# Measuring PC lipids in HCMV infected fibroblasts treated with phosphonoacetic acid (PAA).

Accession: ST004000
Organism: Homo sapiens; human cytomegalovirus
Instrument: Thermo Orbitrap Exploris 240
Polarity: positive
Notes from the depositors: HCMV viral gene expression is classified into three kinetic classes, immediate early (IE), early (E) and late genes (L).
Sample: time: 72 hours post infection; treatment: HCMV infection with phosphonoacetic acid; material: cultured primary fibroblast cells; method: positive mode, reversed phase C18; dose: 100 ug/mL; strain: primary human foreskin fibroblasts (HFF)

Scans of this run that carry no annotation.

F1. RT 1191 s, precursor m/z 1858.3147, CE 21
- 150.1323   873
- 238.3925   819
- 293.6896   904
- 609.0253   1000
- 930.9244   868
- 934.8929   854
- 1041.2246   949
- 1347.6401   941

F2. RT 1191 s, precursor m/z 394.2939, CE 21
- 86.1078   335
- 122.9695   399
- 149.0230   376
- 152.8445   324
- 209.1172   1000
- 215.8283   376
- 329.8601   341
- 374.9709   364
- 394.2984   507

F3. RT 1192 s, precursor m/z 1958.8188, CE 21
- 158.0448   831
- 171.6571   878
- 203.3449   798
- 295.2464   950
- 322.2413   916
- 445.4071   835
- 629.7439   857
- 1052.6946   820
- 1243.5955   960
- 1320.2385   1000

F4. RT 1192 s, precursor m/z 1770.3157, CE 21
- 153.1309   912
- 157.6733   885
- 193.8238   945
- 226.1241   972
- 230.3858   821
- 260.1075   925
- 300.6081   933
- 312.6691   975
- 347.1036   1000
- 920.1750   848
- 1187.2450   950

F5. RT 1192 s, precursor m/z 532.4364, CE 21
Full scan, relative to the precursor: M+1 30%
- 58.0690   262
- 109.9135   335
- 142.1227   1000
- 149.1947   288
- 177.1695   287
- 222.8280   251
- 318.9624   250
- 384.9852   262
- 385.7606   266

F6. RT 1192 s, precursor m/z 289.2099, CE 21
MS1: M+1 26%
- 51.3874   126
- 63.3687   98
- 64.5838   123
- 77.7516   105
- 78.6908   102
- 88.1120   1000
- 102.4914   112
- 141.2810   114
- 141.6501   120
- 178.8614   117
- 252.0112   101

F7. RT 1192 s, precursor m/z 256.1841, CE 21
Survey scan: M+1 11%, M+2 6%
- 125.1073   7
- 194.0094   40
- 256.1842   1000

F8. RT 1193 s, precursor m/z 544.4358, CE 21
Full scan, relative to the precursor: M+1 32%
- 60.8857   752
- 84.0032   766
- 154.1600   1000
- 208.2090   701
- 227.0833   867
- 231.0948   802
- 395.9707   787
- 482.7517   767
- 527.3903   786

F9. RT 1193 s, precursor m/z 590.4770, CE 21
- 102.1276   1000
- 263.0801   136
- 289.1331   136
- 494.7414   158

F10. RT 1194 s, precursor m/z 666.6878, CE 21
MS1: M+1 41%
- 102.1277   1000
- 147.0906   55
- 565.5649   203
- 666.6866   248

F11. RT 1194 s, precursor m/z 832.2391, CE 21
- 149.8249   53
- 158.9637   59
- 221.0844   119
- 239.0958   75
- 281.0508   101
- 299.0614   157
- 355.0696   490
- 359.0293   83
- 415.0375   116
- 436.9695   62
- 548.7720   62
- 666.4064   59
- 832.2391   1000

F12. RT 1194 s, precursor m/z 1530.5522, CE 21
- 174.1818   794
- 179.0350   739
- 223.6618   756
- 244.4323   851
- 254.7280   790
- 261.3215   747
- 264.2168   807
- 785.4131   798
- 1424.8994   1000

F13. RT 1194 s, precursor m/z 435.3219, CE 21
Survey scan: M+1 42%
- 51.9534   1000
- 64.0804   947
- 144.0012   983
- 154.9840   985
- 233.7544   940

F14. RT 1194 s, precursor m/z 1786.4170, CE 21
- 170.2700   697
- 240.0181   727
- 276.4356   730
- 330.3602   717
- 372.8879   709
- 430.5544   815
- 453.5379   752
- 549.7719   750
- 1062.5016   1000
- 1071.9009   806
- 1290.0901   950

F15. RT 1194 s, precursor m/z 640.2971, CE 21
- 102.1275   1000
- 103.1312   183
- 106.8586   154
- 198.7904   139
- 353.3200   146
- 362.0295   153
- 410.9738   145
- 477.1397   156
- 489.2423   196

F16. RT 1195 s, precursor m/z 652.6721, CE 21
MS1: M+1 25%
- 85.1219   64
- 88.1121   1000
- 234.7856   60
- 400.2649   65
- 459.8011   70
- 540.3989   72
- 543.2043   81
- 565.5643   152
- 652.6714   249

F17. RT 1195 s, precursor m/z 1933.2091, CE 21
- 252.4519   915
- 299.0627   839
- 660.5771   858
- 775.6815   1000
- 1190.7914   929
- 1255.9165   933
- 1764.5724   895

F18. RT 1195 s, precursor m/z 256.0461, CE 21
- 125.1071   81
- 194.0093   625
- 207.1856   81
- 256.0461   1000

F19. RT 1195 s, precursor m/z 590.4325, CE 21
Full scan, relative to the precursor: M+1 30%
- 65.7438   115
- 102.1277   1000
- 102.6792   112
- 109.3220   100
- 113.3186   102
- 113.5711   107
- 114.2220   104
- 132.7159   141
- 147.7218   117
- 172.5463   109
- 203.5730   105
- 238.1035   134
- 590.4298   300

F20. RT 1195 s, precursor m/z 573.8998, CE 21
- 75.9153   876
- 125.1559   879
- 191.0150   948
- 222.0775   785
- 274.0827   849
- 543.2136   1000

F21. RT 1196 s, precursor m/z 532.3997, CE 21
- 60.9042   240
- 63.9707   239
- 75.0098   217
- 85.0126   206
- 142.1228   1000
- 403.9810   215
- 424.4771   228

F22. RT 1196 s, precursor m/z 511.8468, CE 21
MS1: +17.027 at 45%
- 89.0596   1000
- 104.9110   824
- 125.1611   818
- 133.0862   807
- 176.2177   739
- 264.9395   701
- 281.8507   864
- 327.2016   967
- 415.3548   807

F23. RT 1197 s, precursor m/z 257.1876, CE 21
- 83.9930   10
- 97.9210   10
- 155.1082   10
- 194.0104   9
- 195.0123   22
- 196.0051   21
- 257.1875   1000

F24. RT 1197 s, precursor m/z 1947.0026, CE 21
- 195.7074   307
- 257.5169   311
- 262.9106   297
- 281.8953   277
- 406.7680   321
- 447.9022   298
- 583.6187   357
- 1761.7449   1000

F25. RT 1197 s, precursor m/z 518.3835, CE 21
- 87.0156   189
- 128.1069   1000
- 161.1948   181
- 167.1778   195
- 264.7112   262
- 381.3451   237
- 498.6049   233

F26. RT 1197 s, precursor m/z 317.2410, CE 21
- 102.1277   1000
- 116.0486   92
- 201.2565   81
- 215.8211   82

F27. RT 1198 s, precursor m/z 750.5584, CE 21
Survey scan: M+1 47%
- 88.1120   1000
- 750.5580   542

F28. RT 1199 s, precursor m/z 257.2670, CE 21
- 55.0082   10
- 55.0541   8
- 194.0097   11
- 195.0127   30
- 196.0057   16
- 241.0482   10
- 257.2668   1000

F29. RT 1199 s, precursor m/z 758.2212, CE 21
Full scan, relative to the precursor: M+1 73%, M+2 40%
- 86.0931   36
- 86.9811   39
- 94.9574   35
- 141.1221   37
- 149.0449   115
- 149.0673   34
- 153.8129   36
- 154.1859   40
- 221.0845   77
- 221.1884   35
- 239.0944   53
- 281.0513   109
- 299.0616   325
- 341.0184   83
- 355.0699   108
- 356.9672   36
- 359.0285   137
- 415.0369   135
- 429.0879   176
- 503.1080   126
- 582.3967   40
- 758.2211   1000

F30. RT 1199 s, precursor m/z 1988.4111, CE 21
- 190.4202   843
- 199.2299   916
- 246.7715   787
- 340.8478   1000
- 470.9235   826
- 1798.1033   902
- 1875.2078   892

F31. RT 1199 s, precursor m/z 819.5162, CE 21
- 101.0377   522
- 156.1750   1000
- 325.6592   508
- 384.0988   514
- 441.4576   518
- 558.0803   575

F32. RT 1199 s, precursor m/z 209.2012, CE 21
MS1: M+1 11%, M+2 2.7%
- 149.0233   41
- 167.0340   8
- 209.2010   1000

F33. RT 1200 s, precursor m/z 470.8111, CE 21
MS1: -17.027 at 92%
- 120.1493   812
- 222.2210   821
- 236.7758   876
- 279.9908   920
- 408.7870   1000

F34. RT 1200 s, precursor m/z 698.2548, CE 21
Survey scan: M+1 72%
- 102.1279   369
- 211.7973   296
- 221.0843   693
- 239.0942   341
- 299.0614   353
- 369.1212   374
- 544.1816   269
- 698.2529   1000

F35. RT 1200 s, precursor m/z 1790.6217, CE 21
- 157.0073   666
- 247.3948   682
- 333.2208   823
- 336.1443   820
- 405.1001   737
- 488.5585   711
- 551.5501   776
- 569.8342   1000
- 724.4489   863

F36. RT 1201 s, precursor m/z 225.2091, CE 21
- 88.1120   171
- 100.1120   1000
- 102.1277   875
- 143.1179   102

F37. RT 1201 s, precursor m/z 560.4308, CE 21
- 64.9774   790
- 72.9875   750
- 74.9047   738
- 135.0282   789
- 170.1538   1000
- 365.7637   860
- 549.5786   777

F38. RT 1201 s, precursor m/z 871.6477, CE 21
- 209.2013   1000
- 214.9321   99
- 221.8984   88
- 274.8733   107
- 325.6958   95
- 564.2908   96

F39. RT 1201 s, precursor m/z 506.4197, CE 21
- 57.9847   513
- 66.0107   565
- 116.1071   1000
- 158.1783   548
- 161.8287   542
- 229.0875   506
- 243.7516   604

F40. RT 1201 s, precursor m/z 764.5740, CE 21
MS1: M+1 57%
- 102.1277   1000
- 764.5739   375

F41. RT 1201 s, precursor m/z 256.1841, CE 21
- 88.0756   5
- 125.1073   9
- 157.0791   5
- 194.0094   42
- 256.1841   1000

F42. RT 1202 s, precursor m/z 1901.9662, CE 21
- 156.1382   754
- 185.4783   652
- 187.1397   608
- 367.9610   779
- 377.5047   750
- 408.4481   729
- 469.7364   698
- 576.8250   685
- 624.9722   756
- 660.6315   731
- 737.6816   806
- 953.6053   775
- 1301.3611   797
- 1356.4215   683
- 1813.5417   1000
- 1828.6970   746

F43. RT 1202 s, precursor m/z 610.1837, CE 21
- 74.0963   109
- 76.0146   127
- 80.0009   111
- 170.9533   123
- 182.8156   104
- 221.0842   151
- 345.2242   113
- 355.0697   815
- 415.0354   163
- 517.2725   115
- 537.5363   193
- 610.1841   1000

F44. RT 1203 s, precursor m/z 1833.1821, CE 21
- 222.3146   808
- 237.9961   900
- 258.0330   745
- 308.1805   741
- 345.2895   804
- 380.1862   874
- 778.9382   1000
- 816.1327   928

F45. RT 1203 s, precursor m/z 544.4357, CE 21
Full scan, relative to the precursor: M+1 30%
- 64.9775   960
- 102.1278   985
- 227.0825   817
- 347.8408   781
- 425.2936   838
- 478.0847   731
- 526.1183   1000

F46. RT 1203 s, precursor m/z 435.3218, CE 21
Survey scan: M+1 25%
- 93.9897   336
- 116.0948   322
- 229.1128   349
- 263.9370   419
- 435.3272   1000

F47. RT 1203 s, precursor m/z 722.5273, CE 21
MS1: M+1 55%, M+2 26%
- 90.9491   25
- 194.8208   23
- 225.7683   26
- 266.7297   23
- 281.1107   22
- 303.6672   22
- 495.2670   81
- 522.6759   28
- 551.3271   190
- 607.3909   313
- 621.4644   29
- 661.1966   29
- 663.4531   298
- 706.2351   25
- 722.5267   1000

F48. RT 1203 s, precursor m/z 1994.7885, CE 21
- 162.0192   709
- 172.9433   590
- 299.8280   744
- 325.4189   731
- 365.9151   657
- 426.2242   665
- 606.0021   694
- 695.2214   820
- 770.8320   757
- 1022.1601   1000
- 1451.0121   702
- 1735.1027   948

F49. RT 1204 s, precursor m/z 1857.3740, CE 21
- 169.5753   932
- 234.3452   780
- 240.6712   862
- 245.9547   892
- 253.2674   864
- 286.3489   894
- 296.5793   836
- 300.0649   948
- 323.1199   1000
- 438.8824   789
- 598.7401   780
- 684.1490   947
- 752.6432   782
- 780.1938   922
- 842.1036   940
- 1015.0658   884
- 1275.3793   930
- 1473.8484   905

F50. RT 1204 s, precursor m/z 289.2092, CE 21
- 88.1121   1000
- 224.2362   117
- 273.9203   115

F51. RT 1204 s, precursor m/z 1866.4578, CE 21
- 163.1897   948
- 190.4424   781
- 211.4779   873
- 223.1685   853
- 461.3728   835
- 546.6516   828
- 558.8599   817
- 592.4382   846
- 726.8718   782
- 863.4346   808
- 1355.9697   812
- 1720.2369   1000
